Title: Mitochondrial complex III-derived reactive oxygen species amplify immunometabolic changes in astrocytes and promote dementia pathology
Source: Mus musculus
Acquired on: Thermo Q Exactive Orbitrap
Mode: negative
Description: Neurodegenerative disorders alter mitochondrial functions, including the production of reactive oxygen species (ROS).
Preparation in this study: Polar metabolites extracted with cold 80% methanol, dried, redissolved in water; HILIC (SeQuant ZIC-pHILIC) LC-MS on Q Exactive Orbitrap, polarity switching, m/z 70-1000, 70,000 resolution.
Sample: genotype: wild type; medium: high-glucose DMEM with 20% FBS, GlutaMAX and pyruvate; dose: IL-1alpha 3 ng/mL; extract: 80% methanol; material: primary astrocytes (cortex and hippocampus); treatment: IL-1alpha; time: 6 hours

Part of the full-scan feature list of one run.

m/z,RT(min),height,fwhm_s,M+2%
582.377,2.18,5.3e5,24,-
580.362,2.18,4.0e5,22,-
554.346,2.28,1.0e6,23,-
171.139,2.32,7.3e5,11,-
157.123,2.43,1.5e6,6,-
155.002,2.49,5.3e5,127,-
187.007,2.66,1.1e6,9,4
498.289,2.66,4.4e5,18,-
143.108,2.77,7.1e5,21,-
141.017,2.81,2.6e6,63,-
242.176,2.90,1.5e6,6,-
129.092,2.90,3.9e5,6,-
175.097,2.92,3.8e5,7,-
112.986,3.09,1.9e7,8,-
141.017,3.09,2.9e6,17,-
112.986,3.15,2.1e7,14,1
141.017,3.26,2.7e6,24,-
129.056,3.43,1.8e6,36,1
112.999,3.67,6.0e5,117,-
98.949,3.72,6.2e5,13,-
168.066,4.18,2.6e6,18,-
353.048,4.46,5.5e6,20,4
172.098,4.48,4.3e5,22,-
111.020,4.70,7.5e5,21,-
146.966,5.08,9.7e5,11,-
209.045,5.13,5.2e5,16,-
190.054,5.21,4.0e5,15,-
178.051,5.28,1.3e6,15,-
134.047,5.46,8.0e5,20,-
112.052,5.72,1.8e6,14,-
155.002,5.78,4.4e5,24,-
112.999,6.17,6.6e5,63,-
165.077,6.17,4.1e5,16,-
135.031,6.35,1.2e6,16,-
192.033,6.62,1.2e6,12,5
164.071,6.64,2.9e7,6,-
103.040,6.66,4.9e5,16,-
306.083,6.69,1.2e6,15,14
122.025,6.69,3.7e5,9,-
164.071,6.71,3.3e7,9,-
147.045,6.71,5.6e5,12,-
246.074,6.71,5.4e5,19,-
388.086,6.71,4.6e5,16,12
87.009,6.73,2.8e6,6,-
122.025,6.75,3.8e5,10,-
155.002,6.79,5.5e5,60,-
112.999,6.85,7.4e5,37,-
87.009,6.91,7.0e6,18,1
155.002,6.91,5.7e5,12,-
130.087,6.95,5.6e7,9,-
146.966,6.95,2.1e6,5,-
88.004,6.97,5.1e5,21,-
132.012,6.99,3.7e5,13,-
146.966,7.01,8.4e5,6,-
112.999,7.03,8.1e5,16,-
155.002,7.11,5.9e5,6,-
218.103,7.16,6.5e6,16,1
281.099,7.16,3.7e5,15,-
122.025,7.18,3.8e5,21,-
267.073,7.20,5.7e5,15,-
130.087,7.30,4.8e7,16,-
212.090,7.30,7.1e5,21,-
354.102,7.30,3.8e5,19,16
122.025,7.30,3.8e5,41,-
272.099,7.32,1.3e6,16,15
155.002,7.32,6.3e5,12,-
130.051,7.34,5.5e5,11,-
112.999,7.38,7.7e5,37,-
144.066,7.44,3.9e5,14,-
166.018,7.46,7.9e5,13,5
190.018,7.46,4.3e5,19,5
181.072,7.49,4.8e5,15,4
141.017,7.53,4.5e6,366,-
181.050,7.61,4.8e5,15,-
203.082,7.68,4.7e6,15,-
103.040,7.68,4.8e5,18,-
124.040,7.72,5.8e5,59,-
148.044,7.74,6.5e6,11,5
290.055,7.74,6.7e5,14,-
230.046,7.74,4.6e5,16,-
155.002,7.82,6.4e5,14,-
243.062,7.88,5.0e5,15,-
89.024,7.97,8.4e7,7,-
187.042,8.01,1.2e7,12,1
186.045,8.01,3.1e6,12,27
90.028,8.01,3.0e6,16,-
231.036,8.01,2.2e6,17,-
261.046,8.01,9.3e5,11,15
171.027,8.01,8.5e5,15,-
171.015,8.01,7.8e5,17,12
89.021,8.01,5.2e5,10,-
313.039,8.01,4.7e5,19,14
89.024,8.05,8.5e7,11,1
112.999,8.05,8.0e5,16,-
101.024,8.05,4.6e5,44,-
127.015,8.07,4.6e5,11,-
155.002,8.11,6.8e5,12,-
122.025,8.11,3.7e5,14,-
89.024,8.24,2.8e7,9,-
155.002,8.24,6.9e5,16,-
198.075,8.24,4.6e5,15,-
258.083,8.28,1.1e6,14,15
116.072,8.30,2.3e7,15,-
127.015,8.30,4.8e5,7,-
130.087,8.36,2.1e6,11,-
89.024,8.38,1.5e7,18,-
114.056,8.38,2.4e6,15,-
256.067,8.38,3.8e5,14,18
112.999,8.40,8.3e5,11,-
128.035,8.49,4.5e6,34,-
151.026,8.49,1.5e6,8,-
151.061,8.49,6.7e5,16,-
146.966,8.51,1.3e6,21,-
204.000,8.51,4.5e5,21,-
343.037,8.59,9.0e5,93,-
151.026,8.61,1.9e6,14,-
130.087,8.61,1.4e6,65,-
89.024,8.70,6.1e6,15,-
187.010,8.70,8.9e5,22,-
187.072,8.82,4.4e5,16,-
155.002,8.84,7.4e5,30,-
161.045,8.86,7.3e5,7,-
71.014,8.86,3.8e5,6,-
201.025,8.88,1.4e7,215,14
127.015,8.88,5.1e5,88,-
367.105,8.90,7.2e6,11,3
222.134,8.90,4.1e6,9,1
366.108,8.90,2.0e6,11,-
343.187,8.90,5.8e5,9,-
89.024,8.92,5.9e6,24,-
179.056,8.92,4.0e6,17,1
113.024,8.92,1.1e6,17,-
360.130,8.92,7.5e5,10,-
326.109,8.92,5.2e5,7,-
180.066,8.94,1.1e7,15,-
215.033,8.94,6.4e6,17,31
146.046,8.94,3.0e6,9,-
161.045,8.94,8.4e5,5,11
155.002,8.94,7.8e5,11,-
143.035,8.94,6.6e5,21,-
322.078,8.94,5.4e5,20,-
117.019,8.94,4.5e5,176,-
71.014,8.94,4.0e5,11,-
321.067,8.94,3.9e5,21,-
242.051,8.96,1.7e6,21,2
262.069,8.96,5.1e5,18,-
161.045,9.00,6.8e5,10,-
115.040,9.03,4.1e5,43,-
126.905,9.13,5.1e5,20,-
124.991,9.13,4.1e5,18,-
189.040,9.15,6.1e5,15,-
122.025,9.15,4.1e5,98,-
283.028,9.17,1.3e6,163,-
157.036,9.28,3.2e6,17,-
116.928,9.28,3.7e5,44,-
176.981,9.32,3.8e5,170,47
217.048,9.34,2.6e6,11,33
216.099,9.36,1.8e6,11,2
88.004,9.36,5.5e5,45,-
181.072,9.38,8.8e6,17,1
155.002,9.38,8.7e5,19,-
112.999,9.38,8.3e5,75,-
244.067,9.38,5.4e5,14,-
155.002,9.47,9.1e5,9,-
124.040,9.53,7.4e5,101,-
155.002,9.64,8.7e5,8,-
321.067,9.64,4.9e5,14,-
89.024,9.70,6.4e6,6,-
71.014,9.76,1.5e6,11,-
146.046,9.76,7.9e5,5,-
130.062,9.76,7.5e5,4,-
128.010,9.76,5.2e5,44,-
105.019,9.80,7.3e5,11,-
139.984,9.80,7.3e5,5,-
458.128,9.80,5.5e5,14,15
398.119,9.80,5.1e5,20,-
85.029,9.80,5.1e5,13,-
316.116,9.82,2.9e7,13,2
89.024,9.82,1.2e7,10,-
242.080,9.82,6.7e6,13,1
310.114,9.82,5.3e6,11,2
292.072,9.82,7.6e5,14,-
302.101,9.82,7.2e5,13,-
573.219,9.82,5.9e5,11,-
212.023,9.82,5.0e5,6,-
359.119,9.82,4.8e5,17,-
179.056,9.90,3.1e7,23,-
130.051,9.90,3.7e6,13,-
139.984,9.90,1.1e6,6,-
189.088,9.90,4.5e5,12,-
310.125,9.92,7.0e6,14,2
130.062,9.92,5.9e6,14,-
387.164,9.92,2.3e6,12,2
131.046,9.92,5.9e5,9,-
136.033,9.92,4.0e5,5,-
283.113,9.96,6.5e5,8,-
74.025,9.96,4.7e5,5,-
212.065,9.98,5.4e5,13,-
88.040,10.00,6.5e6,7,-
271.102,10.00,5.3e5,8,-
